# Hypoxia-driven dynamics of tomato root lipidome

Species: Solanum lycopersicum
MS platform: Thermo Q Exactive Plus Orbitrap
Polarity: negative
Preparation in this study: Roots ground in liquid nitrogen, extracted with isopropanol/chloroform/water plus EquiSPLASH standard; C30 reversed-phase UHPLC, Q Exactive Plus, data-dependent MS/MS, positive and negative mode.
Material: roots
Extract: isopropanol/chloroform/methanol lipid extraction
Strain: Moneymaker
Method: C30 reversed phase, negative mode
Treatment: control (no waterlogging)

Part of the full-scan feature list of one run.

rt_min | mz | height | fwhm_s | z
31.14 | 218.8168 | 3.0e5 | 144 | -
31.14 | 112.9458 | 2.6e5 | 8 | -
31.17 | 329.0329 | 5.6e4 | 24 | -
31.20 | 207.1386 | 3.4e5 | 686 | -
31.20 | 241.7578 | 7.8e4 | 91 | -
31.25 | 112.9978 | 6.6e4 | 10 | -
31.30 | 138.0185 | 4.6e5 | 629 | -
31.30 | 384.2629 | 3.4e5 | 613 | -
31.30 | 341.2400 | 1.8e5 | 319 | -
31.33 | 176.9124 | 1.6e5 | 8 | -
31.33 | 297.9247 | 6.1e4 | 160 | -
31.36 | 271.8320 | 5.7e4 | 81 | -
31.38 | 112.9802 | 2.6e5 | 36 | -
31.38 | 112.9976 | 8.3e4 | 18 | -
31.38 | 158.8920 | 6.7e4 | 8 | -
31.38 | 297.8692 | 5.8e4 | 105 | -
31.41 | 112.9875 | 2.3e5 | 39 | -
31.49 | 353.2125 | 2.9e5 | 624 | -
31.49 | 116.9195 | 2.7e5 | 157 | 1
31.49 | 277.8213 | 1.9e5 | 129 | -
31.49 | 397.1632 | 9.9e4 | 142 | -
31.49 | 460.8872 | 5.3e4 | 186 | -
31.52 | 239.0672 | 1.2e5 | 316 | -
31.52 | 212.8451 | 6.3e4 | 6 | -
31.55 | 137.0345 | 6.3e4 | 152 | -
31.55 | 151.0390 | 6.2e4 | 134 | -
31.57 | 583.5300 | 1.1e5 | 519 | 1
31.60 | 158.8917 | 6.2e4 | 11 | -
31.63 | 112.9974 | 8.2e4 | 8 | -
31.65 | 128.0341 | 7.2e4 | 578 | -
31.68 | 158.8921 | 7.8e4 | 16 | -
31.71 | 112.9803 | 2.6e5 | 27 | -
31.73 | 113.0228 | 3.3e5 | 19 | -
31.73 | 527.8738 | 1.4e5 | 267 | -
31.76 | 459.8865 | 1.4e5 | 269 | -
31.76 | 360.1935 | 8.5e4 | 369 | -
31.82 | 112.9448 | 2.8e5 | 18 | -
31.84 | 144.0655 | 1.6e5 | 834 | -
31.87 | 232.9864 | 1.9e5 | 590 | -
31.87 | 667.6238 | 5.6e4 | 58 | -
